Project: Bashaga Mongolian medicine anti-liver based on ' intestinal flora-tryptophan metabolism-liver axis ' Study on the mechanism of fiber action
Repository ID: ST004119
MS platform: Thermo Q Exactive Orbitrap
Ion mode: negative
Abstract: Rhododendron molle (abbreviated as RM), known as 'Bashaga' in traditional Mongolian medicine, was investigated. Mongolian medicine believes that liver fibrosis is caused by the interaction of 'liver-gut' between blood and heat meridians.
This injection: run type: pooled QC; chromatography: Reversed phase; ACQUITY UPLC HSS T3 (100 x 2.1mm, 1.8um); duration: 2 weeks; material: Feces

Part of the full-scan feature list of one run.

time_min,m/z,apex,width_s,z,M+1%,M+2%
4.28,191.945,1.8e5,9,-,-,-
4.28,185.865,1.8e5,9,-,-,-
4.28,461.291,1.8e5,11,1,38,-
4.28,226.824,1.8e5,11,-,-,-
4.28,397.221,1.8e5,9,-,-,-
4.28,389.164,1.8e5,11,-,-,-
4.28,159.878,1.7e5,11,-,-,-
4.28,178.833,1.6e5,11,-,-,-
4.28,343.119,1.6e5,17,-,-,-
4.28,353.233,1.6e5,44,1,18,-
4.28,519.333,1.6e5,9,-,-,-
4.28,505.318,1.6e5,15,-,-,-
4.28,316.117,1.6e5,18,-,-,-
4.28,149.993,1.5e5,9,-,-,-
4.28,315.124,1.5e5,9,-,-,-
4.28,212.884,1.5e5,13,-,-,-
4.28,188.894,1.5e5,15,-,-,-
4.28,257.819,1.5e5,13,-,-,-
4.28,359.208,1.4e5,11,-,-,-
4.28,475.306,1.4e5,18,-,-,-
4.28,413.163,1.4e5,13,-,-,-
4.28,521.311,1.4e5,11,-,-,-
4.28,493.317,1.4e5,20,-,-,-
4.28,136.862,1.4e5,11,-,-,-
4.28,445.114,1.3e5,9,-,-,-
4.28,145.861,1.2e5,18,-,-,-
4.28,567.263,1.2e5,9,-,-,-
4.28,465.304,1.2e5,9,-,-,-
4.28,377.233,1.1e5,11,-,-,-
4.28,321.171,1.1e5,17,-,-,-
4.28,495.333,1.1e5,13,-,-,-
4.28,357.228,1.1e5,11,-,-,-
4.28,429.157,1.1e5,11,-,-,-
4.28,507.333,1.1e5,9,-,-,-
4.28,139.872,1.1e5,9,-,-,-
4.28,161.875,1.1e5,18,-,-,-
4.28,489.286,1.0e5,11,-,-,-
4.28,507.296,1.0e5,9,-,-,-
4.28,545.280,1.0e5,20,-,-,-
4.28,225.926,9.9e4,18,-,-,-
4.28,335.187,9.9e4,9,-,-,-
4.28,208.936,9.9e4,9,-,-,-
4.28,361.166,9.7e4,9,-,-,-
4.28,158.846,9.2e4,9,-,-,-
4.28,528.318,9.2e4,9,-,-,-
4.28,465.285,9.2e4,9,-,-,-
4.28,537.253,8.3e4,13,-,-,-
4.28,521.348,7.8e4,13,-,-,-
4.28,363.182,7.6e4,11,-,-,-
4.28,278.607,7.4e4,17,-,-,-
4.28,447.275,7.4e4,11,-,-,-
4.28,417.195,7.0e4,18,-,-,-
4.28,279.797,6.6e4,9,-,-,-
4.28,439.179,6.4e4,7,-,-,-
4.28,473.275,6.3e4,13,-,-,-
4.28,257.176,6.2e4,35,-,-,-
4.28,311.223,6.2e4,7,-,-,-
4.28,509.348,6.1e4,18,-,-,-
4.28,585.310,6.0e4,20,-,-,-
4.28,549.343,5.9e4,20,-,-,-
4.28,219.845,5.8e4,9,-,-,-
4.28,120.898,5.8e4,18,-,-,-
4.28,541.283,5.6e4,17,-,-,-
4.28,158.978,5.4e4,22,-,-,-
4.28,144.922,5.0e4,26,-,-,-
4.28,367.177,3.9e4,15,-,-,-
4.32,363.218,5.1e5,11,1,23,-
4.32,373.169,4.9e5,9,-,-,-
4.32,553.211,3.4e5,11,1,30,-
4.32,126.904,3.2e5,11,-,-,-
4.32,435.287,2.6e5,9,-,-,-
4.32,135.970,2.6e5,11,-,-,-
4.32,163.039,1.8e5,9,-,-,-
4.32,414.232,1.6e5,13,-,-,-
4.32,293.139,1.5e5,9,-,-,-
4.32,533.311,1.3e5,11,-,-,-
4.32,345.137,1.1e5,13,-,-,-
4.32,316.739,9.9e4,13,-,-,-
4.32,115.039,9.2e4,11,-,-,-
4.32,419.210,7.5e4,11,-,-,-
4.32,417.249,6.5e4,11,-,-,-
4.32,529.283,6.2e4,13,-,-,-
4.32,505.353,5.8e4,13,-,-,-
4.32,134.046,5.5e4,37,-,-,-
4.32,551.194,2.7e4,20,-,-,-
4.36,397.038,3.8e5,9,-,-,-
4.36,501.322,1.4e5,13,-,-,-
4.43,941.511,1.6e5,9,1,37,-
4.43,565.247,1.2e5,11,-,-,-
4.46,287.223,3.2e5,11,-,-,-
4.46,109.039,1.4e5,11,-,-,-
4.46,148.051,9.2e4,13,-,-,-
4.46,459.275,8.8e4,15,-,-,-
4.46,125.034,7.3e4,22,-,-,-
4.46,136.051,6.9e4,17,-,-,-
4.46,130.040,5.3e4,24,-,-,-
4.46,547.293,4.2e4,15,-,-,-
4.50,671.276,2.5e5,11,-,-,-
4.50,211.133,2.2e5,11,-,-,-
4.50,675.306,2.1e5,11,1,41,-
4.50,346.059,1.6e5,11,-,-,-
4.50,167.143,1.4e5,9,-,-,-
4.50,321.171,1.4e5,11,-,-,-
4.50,369.091,1.4e5,9,-,-,-
4.50,565.283,6.9e4,17,-,-,-
4.50,379.249,4.0e4,11,-,-,-
4.50,113.023,2.6e4,11,-,-,-
4.54,279.614,4.1e5,24,2,22,-
4.54,503.338,3.1e5,13,1,34,-
4.54,359.280,2.2e5,13,1,27,-
4.54,341.197,1.5e5,13,-,-,-
4.54,385.168,7.2e4,13,-,-,-
4.54,500.298,5.1e4,11,-,-,-
4.57,222.829,5.2e5,44,-,-,-
4.57,526.321,4.4e5,9,1,34,7
4.57,186.897,4.4e5,42,-,-,-
4.57,224.826,4.3e5,42,-,-,-
4.57,323.186,4.3e5,15,1,14,-
4.57,299.186,4.1e5,9,-,-,-
4.57,365.233,4.0e5,9,-,-,-
4.57,170.883,3.9e5,13,-,-,-
4.57,245.895,3.8e5,40,-,-,-
4.57,551.268,3.3e5,9,1,37,-
4.57,253.144,3.1e5,22,1,17,-
4.57,164.835,2.6e5,9,-,-,-
4.57,325.202,2.4e5,11,1,20,-
4.57,191.854,2.2e5,9,-,-,-
4.57,379.212,1.8e5,11,-,-,-
4.57,198.808,1.8e5,11,-,-,-
4.57,224.803,1.7e5,13,-,-,-
4.57,212.884,1.7e5,42,-,-,-
4.57,225.926,1.6e5,9,-,-,-
4.57,477.322,1.5e5,24,1,44,-
4.57,552.319,1.5e5,7,-,-,-
4.57,188.894,1.5e5,51,-,-,-
4.57,397.167,1.4e5,9,-,-,-
4.57,539.304,1.3e5,24,-,-,-
4.57,394.244,1.3e5,11,-,-,-
4.57,519.333,1.3e5,13,-,-,-
4.57,481.317,1.3e5,11,-,-,-
4.57,185.865,1.2e5,9,-,-,-
4.57,145.861,1.2e5,9,-,-,-
4.57,399.237,1.2e5,11,-,-,-
4.57,403.249,1.2e5,22,-,-,-
4.57,551.303,1.1e5,7,-,-,-
4.57,226.801,1.1e5,18,-,-,-
4.57,159.878,1.1e5,22,-,-,-
4.57,363.181,1.0e5,9,-,-,-
4.57,535.273,9.7e4,9,-,-,-
4.57,279.797,9.7e4,13,-,-,-
4.57,208.936,9.6e4,64,-,-,-
4.57,286.622,9.2e4,11,-,-,-
4.57,408.178,9.2e4,9,-,-,-
4.57,166.891,8.6e4,9,-,-,-
4.57,369.137,8.6e4,9,-,-,-
4.57,559.349,8.2e4,9,-,-,-
4.57,161.875,8.2e4,11,-,-,-
4.57,509.348,8.1e4,20,-,-,-
4.57,306.816,7.9e4,31,-,-,-
4.57,289.743,7.5e4,9,-,-,-
4.57,355.213,7.2e4,15,-,-,-
4.57,307.119,7.1e4,9,-,-,-
4.57,360.714,7.1e4,9,-,-,-
4.57,393.264,7.0e4,9,-,-,-
4.57,139.872,6.7e4,9,-,-,-
4.57,464.310,6.6e4,13,-,-,-
4.57,297.171,6.4e4,18,-,-,-
4.57,119.946,6.3e4,11,-,-,-
4.57,362.714,6.3e4,9,-,-,-
4.57,239.129,6.1e4,13,-,-,-
4.57,355.249,5.9e4,18,-,-,-
4.57,249.849,5.8e4,46,-,-,-
4.57,158.846,5.5e4,22,-,-,-
4.57,484.277,5.4e4,15,-,-,-
4.57,401.200,5.4e4,13,-,-,-
4.57,395.208,5.3e4,11,-,-,-
4.57,511.273,5.2e4,24,-,-,-
4.57,251.846,5.1e4,15,-,-,-
4.57,315.218,5.1e4,9,-,-,-
4.57,197.798,4.7e4,40,-,-,-
4.57,381.228,4.6e4,20,-,-,-
4.57,158.978,4.6e4,38,-,-,-
4.57,339.218,4.4e4,29,-,-,-
4.57,220.834,3.9e4,18,-,-,-
4.57,524.331,3.1e4,15,-,-,-
4.57,413.255,2.8e4,20,-,-,-
4.57,483.206,2.4e4,20,-,-,-
4.61,485.291,3.4e5,9,1,25,-
4.61,911.501,2.1e5,7,1,47,-
4.61,280.622,1.5e5,18,2,41,-
4.61,553.210,1.4e5,11,-,-,-
4.61,855.474,1.1e5,11,-,-,-
4.61,475.268,1.1e5,13,-,-,-
4.61,361.202,8.4e4,13,-,-,-
4.61,493.281,4.1e4,18,-,-,-
4.61,523.273,3.5e4,20,-,-,-
4.61,339.181,3.4e4,31,-,-,-
4.61,553.339,2.6e4,70,-,-,-
4.61,439.270,2.6e4,13,-,-,-
4.61,494.320,2.5e4,40,-,-,-
4.65,293.140,1.6e5,9,-,-,-
4.65,179.935,3.0e4,53,-,-,-
4.65,163.003,2.5e4,42,-,-,-
4.69,521.348,1.8e5,13,1,39,-
4.69,795.453,1.3e5,7,-,-,-
4.69,337.202,6.3e4,13,-,-,-
4.72,323.154,1.1e5,11,-,-,-
4.72,333.207,8.9e4,18,-,-,-
4.72,241.144,5.8e4,22,-,-,-
4.72,429.265,5.8e4,7,-,-,-
4.72,309.171,2.8e4,9,-,-,-
4.72,137.034,2.7e4,24,-,-,-
4.76,498.290,2.7e5,9,1,25,-
4.76,285.207,1.3e5,9,-,-,-
4.76,399.184,1.2e5,11,-,-,-
4.76,197.816,2.7e4,18,-,-,-
4.80,551.268,3.4e5,11,1,32,-
4.80,291.124,2.1e5,9,-,-,-
4.80,720.357,1.7e5,9,-,-,-
4.80,343.072,1.3e5,7,-,-,-
4.80,471.275,1.3e5,9,-,-,-
4.80,396.216,9.9e4,13,-,-,-
4.80,479.338,6.4e4,35,-,-,-
4.80,569.315,5.8e4,29,-,-,-
4.80,498.250,5.6e4,13,-,-,-
4.80,385.238,5.3e4,7,-,-,-
4.80,122.024,4.5e4,59,-,-,-
4.80,448.315,3.9e4,29,-,-,-
4.80,529.283,3.3e4,22,-,-,-
4.80,529.320,3.0e4,11,-,-,-
4.80,553.375,3.0e4,33,-,-,-
4.80,539.268,2.9e4,20,-,-,-
4.80,129.018,2.9e4,48,-,-,-
4.80,148.918,2.7e4,35,-,-,-
4.80,114.933,2.7e4,31,-,-,-
4.80,307.192,2.5e4,20,-,-,-
4.83,313.238,3.9e5,16,1,20,-
4.83,327.181,1.5e5,9,-,-,-
4.83,449.185,1.3e5,9,-,-,-
4.83,471.242,1.1e5,13,-,-,-
4.83,579.263,1.1e5,7,-,-,-
4.83,553.320,9.4e4,16,-,-,-
4.83,225.055,8.8e4,11,-,-,-
4.83,497.349,8.0e4,18,1,30,-
4.83,485.327,6.1e4,9,-,-,-
4.83,385.205,6.0e4,27,-,-,-
4.83,287.747,5.0e4,40,-,-,-
4.83,543.263,4.3e4,20,-,-,-
4.83,467.249,2.7e4,13,-,-,-
4.83,252.916,2.5e4,51,-,-,-
4.87,526.321,3.1e5,11,1,28,-
4.87,529.338,2.6e4,18,-,-,-
4.91,467.313,1.8e5,9,-,-,-
4.91,267.127,1.3e5,9,-,-,-
4.91,524.304,9.9e4,11,1,45,-
4.94,487.307,3.6e5,11,-,-,-
4.94,357.174,3.5e5,9,1,19,-
4.94,435.275,1.3e5,9,-,-,-
4.94,591.319,1.2e5,9,1,60,-
4.94,387.254,1.1e5,11,-,-,-
4.94,285.126,1.0e5,11,-,-,-
4.94,433.259,1.0e5,11,-,-,-
4.94,209.948,1.0e5,44,-,-,-
4.94,421.307,9.8e4,9,-,-,-
4.94,541.315,8.2e4,9,-,-,-
4.94,469.227,5.0e4,22,-,-,-
4.94,196.906,4.5e4,46,-,-,-
4.94,619.257,4.2e4,16,-,-,-
4.94,303.164,3.8e4,13,-,-,-
4.94,521.258,3.5e4,16,-,-,-
4.94,218.876,3.1e4,37,-,-,-
4.94,184.901,2.5e4,37,-,-,-
4.94,151.039,2.5e4,72,-,-,-
4.94,454.098,2.5e4,16,-,-,-
4.94,392.229,2.5e4,18,-,-,-
4.98,651.411,2.5e5,9,1,36,11
4.98,498.289,2.4e5,11,-,-,-
4.98,475.307,2.2e5,11,1,27,-
4.98,515.302,1.9e5,16,-,-,-
4.98,389.270,1.3e5,9,-,-,-
4.98,777.312,8.5e4,9,-,-,-
4.98,317.066,6.8e4,11,-,-,-
4.98,501.286,5.9e4,15,-,-,-
4.98,495.295,4.6e4,16,-,-,-
4.98,292.622,4.5e4,22,-,-,-
4.98,443.280,3.2e4,31,-,-,-
4.98,483.333,3.1e4,11,-,-,-
4.98,497.294,2.8e4,9,-,-,-
4.98,211.921,2.7e4,31,-,-,-
5.02,213.916,4.4e5,48,-,-,-
5.02,501.322,3.8e5,11,1,25,-
5.02,255.160,3.6e5,15,1,15,-
5.02,207.102,3.3e5,11,-,-,-
5.02,251.092,1.2e5,11,-,-,-
5.02,179.107,6.8e4,9,-,-,-
5.02,383.223,4.8e4,13,-,-,-
5.05,293.630,3.8e4,24,-,-,-
5.05,325.166,3.2e4,13,-,-,-
5.09,491.278,2.6e5,22,1,21,-
5.09,149.912,1.6e5,48,-,-,-
5.09,191.945,1.5e5,124,-,-,-
5.09,503.232,1.4e5,9,-,-,-
5.09,457.296,1.0e5,9,-,-,-
5.09,146.960,9.3e4,144,-,-,-
5.09,379.249,5.4e4,44,-,-,-
5.09,401.200,5.0e4,13,-,-,-
5.09,698.910,3.1e4,22,-,-,-
5.09,221.842,3.0e4,37,-,-,-
5.09,269.140,3.0e4,18,-,-,-
5.13,451.270,3.2e5,13,1,24,-
5.13,553.284,1.2e5,13,-,-,-
5.13,377.233,1.2e5,40,-,-,-
5.13,349.202,1.1e5,9,-,-,-
5.13,445.296,9.7e4,22,1,37,-
5.13,177.844,7.4e4,24,-,-,-
5.13,259.192,5.9e4,13,-,-,-
5.13,383.208,5.4e4,9,-,-,-
5.13,402.312,5.3e4,9,-,-,-
5.13,188.861,4.0e4,35,-,-,-
5.13,263.866,3.5e4,15,-,-,-
5.13,467.301,3.3e4,13,-,-,-
5.13,248.921,2.9e4,20,-,-,-
5.13,401.233,2.8e4,9,-,-,-
5.20,596.323,3.7e5,22,-,-,-
5.20,391.155,2.8e5,9,-,-,-
5.20,239.903,2.2e5,51,-,-,-
5.20,324.846,2.1e5,20,-,-,-
5.20,498.282,2.1e5,9,-,-,-
5.20,311.186,2.0e5,9,-,-,-
5.20,485.291,1.7e5,15,1,37,-
5.20,495.333,1.6e5,20,1,38,-
5.20,249.113,1.4e5,7,-,-,-
5.20,535.364,1.3e5,13,1,27,-
5.20,193.910,9.8e4,48,-,-,-
5.20,719.414,9.8e4,22,1,27,-
5.20,567.299,9.4e4,20,-,-,-
5.20,638.331,8.5e4,30,-,-,-
5.20,545.279,6.8e4,13,-,-,-
5.20,495.296,6.3e4,9,-,-,-
5.20,553.130,5.0e4,17,-,-,-
5.20,466.325,5.0e4,24,-,-,-
5.20,314.817,4.3e4,22,-,-,-
5.20,100.952,4.2e4,6,-,-,-
5.20,218.868,3.9e4,15,-,-,-
5.20,439.270,3.9e4,24,-,-,-
5.20,341.836,3.9e4,15,-,-,-
5.20,192.928,3.5e4,40,-,-,-
5.20,296.851,2.8e4,15,-,-,-
5.20,407.244,2.4e4,17,-,-,-
5.24,539.305,3.9e5,13,1,38,-
5.24,335.223,5.2e4,26,-,-,-
5.27,700.136,6.7e4,13,-,-,-
5.27,160.024,5.8e4,22,-,-,-
5.27,225.055,4.9e4,15,-,-,-
5.27,356.047,4.3e4,35,-,-,-
5.27,335.187,4.3e4,9,-,-,-
5.27,159.886,4.0e4,9,-,-,-
5.31,473.328,4.1e5,11,1,35,-
5.31,459.273,3.9e5,11,-,-,-
5.31,683.145,2.7e5,9,1,38,-
5.31,535.220,2.2e5,9,1,32,-
5.31,135.970,2.0e5,13,-,-,-
5.31,554.204,2.0e5,9,-,-,-
5.31,605.203,1.5e5,11,1,25,-
5.31,578.219,1.5e5,11,1,44,-
5.31,461.291,1.5e5,13,1,30,-
5.31,527.187,1.4e5,9,-,-,-
5.31,571.196,1.3e5,9,-,-,-
5.31,582.214,8.5e4,9,-,-,-
5.31,423.185,6.4e4,13,-,-,-
5.31,311.150,5.0e4,9,-,-,-
5.31,717.125,3.6e4,20,-,-,-
5.31,171.066,3.2e4,11,-,-,-
5.31,531.297,3.1e4,17,-,-,-
5.35,410.231,3.9e5,15,1,22,-
5.35,381.172,3.4e5,9,1,26,-
5.35,483.273,2.7e5,26,-,-,-
5.35,393.195,2.5e5,9,-,-,-
5.35,552.127,2.4e5,9,-,-,-
5.35,317.176,2.3e5,7,-,-,-
5.35,554.124,2.3e5,9,-,-,-
5.35,280.124,2.2e5,68,2,26,-
5.35,497.349,1.9e5,11,-,-,-
5.35,580.198,1.9e5,11,1,37,-
5.35,549.104,1.8e5,9,-,-,-
5.35,265.144,1.4e5,11,-,-,-
5.35,519.333,1.3e5,9,1,26,-
5.35,145.861,1.2e5,11,-,-,-
5.35,897.484,9.6e4,13,1,62,-
5.35,136.862,9.2e4,26,-,-,-
5.35,551.304,8.7e4,30,-,-,-
5.35,383.243,8.4e4,24,-,-,-
5.35,457.281,7.8e4,13,-,-,-
5.35,450.330,7.6e4,17,-,-,-
5.35,323.187,7.2e4,9,-,-,-
5.35,535.273,6.0e4,9,-,-,-
5.35,177.091,5.8e4,20,-,-,-
5.35,655.442,5.5e4,43,1,28,-
5.35,179.841,5.3e4,44,-,-,-
5.35,433.259,4.9e4,11,-,-,-
